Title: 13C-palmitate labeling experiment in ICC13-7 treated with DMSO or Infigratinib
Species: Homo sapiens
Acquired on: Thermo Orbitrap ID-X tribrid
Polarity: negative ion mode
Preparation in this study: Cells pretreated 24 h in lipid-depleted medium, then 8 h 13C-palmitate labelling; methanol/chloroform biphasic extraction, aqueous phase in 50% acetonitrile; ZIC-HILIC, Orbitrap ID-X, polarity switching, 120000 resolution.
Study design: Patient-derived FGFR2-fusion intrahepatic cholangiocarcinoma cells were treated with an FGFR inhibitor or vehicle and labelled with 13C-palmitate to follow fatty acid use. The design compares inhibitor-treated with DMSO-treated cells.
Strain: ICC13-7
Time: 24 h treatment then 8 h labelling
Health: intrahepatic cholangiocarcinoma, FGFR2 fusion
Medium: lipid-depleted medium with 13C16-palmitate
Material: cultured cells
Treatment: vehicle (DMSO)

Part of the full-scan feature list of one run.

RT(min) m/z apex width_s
30.83 105.000 1.5e5 8
30.85 144.975 1.1e5 11
30.85 116.928 9.5e4 11
30.88 94.981 1.4e6 8
30.88 175.043 8.5e5 11
30.88 194.906 1.8e5 16
30.89 100.986 4.5e5 5
30.89 116.929 2.2e5 19
30.89 134.961 8.3e4 35
30.92 94.981 1.4e6 11
30.92 105.000 1.5e5 10
30.92 144.975 1.2e5 14
30.94 100.986 1.6e5 5
30.94 116.929 9.4e4 5
30.94 156.943 8.0e4 11
30.97 100.986 4.3e5 8
30.97 172.958 1.0e5 8
31.02 94.981 1.4e6 11
31.02 156.943 1.9e5 11
31.02 194.906 1.7e5 14
31.02 105.000 1.6e5 11
31.02 172.958 1.1e5 19
31.03 100.986 4.5e5 5
31.03 144.975 1.1e5 8
31.06 116.929 2.0e5 8
31.08 100.986 1.6e5 5
31.11 175.043 8.5e5 14
31.12 100.986 4.5e5 8
31.12 116.928 9.7e4 11
31.15 94.981 1.5e6 8
31.15 175.043 8.8e5 8
31.15 90.971 8.1e5 14
31.15 212.075 7.4e5 30
31.15 76.970 5.3e5 11
31.15 116.929 2.1e5 11
31.17 175.043 3.6e5 5
31.17 156.943 8.0e4 9
31.20 94.981 1.4e6 11
31.20 116.929 2.3e5 14
31.20 105.000 1.6e5 9
31.20 172.958 1.0e5 16
31.21 175.043 8.3e5 5
31.21 194.906 1.8e5 11
31.24 94.981 1.4e6 11
31.24 76.970 5.1e5 11
31.24 100.986 4.3e5 8
31.26 175.043 3.6e5 5
31.26 144.975 1.1e5 8
31.29 94.981 1.4e6 8
31.29 156.943 1.9e5 21
31.30 175.043 8.3e5 8
31.30 100.986 1.6e5 11
31.30 144.975 1.1e5 8
31.30 116.928 9.7e4 8
31.33 90.971 7.9e5 14
31.33 194.906 1.8e5 16
31.38 94.981 1.4e6 11
31.39 100.986 4.3e5 14
31.39 116.929 2.3e5 11
31.39 144.975 1.1e5 5
31.42 94.981 1.5e6 19
31.42 90.971 8.4e5 8
31.42 175.043 8.1e5 8
31.44 175.043 3.5e5 5
31.44 144.975 1.1e5 11
31.47 94.981 1.4e6 14
31.47 100.986 4.1e5 8
31.47 156.943 1.9e5 8
31.47 100.986 1.6e5 8
31.48 175.043 8.4e5 16
31.48 116.928 9.5e4 8
31.48 156.943 8.5e4 6
31.52 172.958 1.1e5 38
31.53 116.929 2.1e5 5
31.53 156.943 2.1e5 11
31.53 194.906 1.1e5 11
31.53 144.975 1.1e5 5
31.56 76.970 4.9e5 14
31.56 100.986 3.9e5 8
31.57 100.986 1.6e5 10
31.57 116.929 9.6e4 6
31.61 90.971 8.5e5 14
31.61 116.929 2.1e5 5
31.62 194.906 1.8e5 19
31.65 100.986 4.2e5 8
31.67 194.906 1.1e5 12
31.70 212.075 7.1e5 22
31.70 156.943 2.0e5 14
31.70 194.906 1.7e5 8
31.70 105.000 1.6e5 7
31.70 207.069 8.0e4 30
31.71 100.986 1.6e5 5
31.71 144.975 1.1e5 8
31.71 156.943 8.5e4 8
31.74 94.981 1.4e6 11
31.74 90.971 8.6e5 11
31.74 175.043 8.1e5 6
31.74 144.975 7.5e4 8
31.76 116.929 2.2e5 19
31.79 100.986 4.2e5 8
31.79 175.043 3.5e5 8
31.79 156.943 2.0e5 8
31.80 134.961 8.9e4 41
31.83 90.971 8.7e5 11
31.85 156.943 8.5e4 11
31.88 175.043 8.4e5 14
31.88 212.075 7.3e5 11
31.88 76.970 4.8e5 14
31.88 194.906 1.7e5 16
31.89 100.986 4.1e5 8
31.89 156.943 1.9e5 10
31.92 94.981 1.3e6 8
31.92 116.929 2.3e5 14
31.92 105.000 1.5e5 11
31.92 144.975 1.1e5 8
31.92 134.961 8.5e4 10
31.94 100.986 1.5e5 10
31.94 116.928 9.4e4 10
31.97 100.986 3.7e5 8
31.98 175.043 3.5e5 5
31.98 100.986 1.6e5 12
32.01 202.079 8.4e4 6
32.06 175.043 1.4e5 9
32.24 100.986 7.6e4 11
32.29 90.971 1.9e5 14
32.30 175.043 1.8e5 14
32.35 100.986 1.1e5 5
32.39 100.986 8.3e4 11
32.42 175.043 2.3e5 5
32.42 100.986 1.1e5 7
32.44 156.943 7.8e4 16
32.47 94.981 4.8e5 25
32.47 90.971 2.9e5 16
32.48 175.043 2.7e5 8
32.48 100.986 1.0e5 11
32.51 76.970 2.3e5 11
32.56 212.075 5.4e5 22
32.56 76.970 3.8e5 16
32.56 100.986 3.4e5 17
32.56 188.939 8.7e4 4
32.57 144.975 8.7e4 18
32.57 122.968 8.1e4 11
32.60 76.988 8.8e5 11
32.60 80.965 3.6e5 11
32.60 98.025 2.7e5 5
32.65 94.981 6.8e5 8
32.65 76.970 3.1e5 11
32.65 175.043 2.3e5 19
32.66 156.943 1.0e5 19
32.70 94.981 6.7e5 11
32.70 98.025 3.5e5 11
32.74 178.903 1.4e5 5
32.74 117.929 8.4e4 8
32.74 146.966 7.5e4 7
32.76 116.929 9.4e5 5
32.76 194.906 1.0e5 8
32.76 161.914 7.5e4 6
32.79 105.989 1.0e5 5
32.83 202.079 9.2e4 12
33.55 202.079 9.7e4 62
34.15 202.079 1.0e5 46
34.74 202.079 9.6e4 19
34.92 202.079 9.8e4 14
35.10 202.079 9.7e4 16
35.59 202.079 9.9e4 49
36.40 202.079 9.6e4 43
36.62 202.079 9.6e4 8
36.80 202.079 9.9e4 32
37.21 202.079 9.7e4 11
37.61 202.079 9.8e4 38
37.94 202.079 9.8e4 16
38.16 202.079 9.7e4 14
38.33 202.079 9.8e4 22
38.70 202.079 9.8e4 16
38.88 202.079 1.0e5 30
39.27 202.079 9.4e4 14
39.69 202.079 9.8e4 35
39.96 202.079 9.9e4 16
40.17 202.079 9.9e4 19
40.46 202.079 9.9e4 22
40.58 202.079 9.6e4 14
40.77 202.079 9.7e4 16
40.98 202.079 9.7e4 24
41.25 202.079 9.8e4 7
41.43 202.079 9.9e4 32
42.02 202.079 9.9e4 24
42.20 202.079 9.6e4 19
42.47 202.079 9.6e4 19
42.65 202.079 9.9e4 14
42.89 202.079 1.0e5 27
43.20 202.079 9.8e4 24
43.52 202.079 9.9e4 16
43.70 202.079 9.8e4 16
43.95 202.079 9.8e4 16
44.32 202.079 3.2e5 6
44.43 202.079 8.8e4 24
44.79 202.079 8.5e4 16
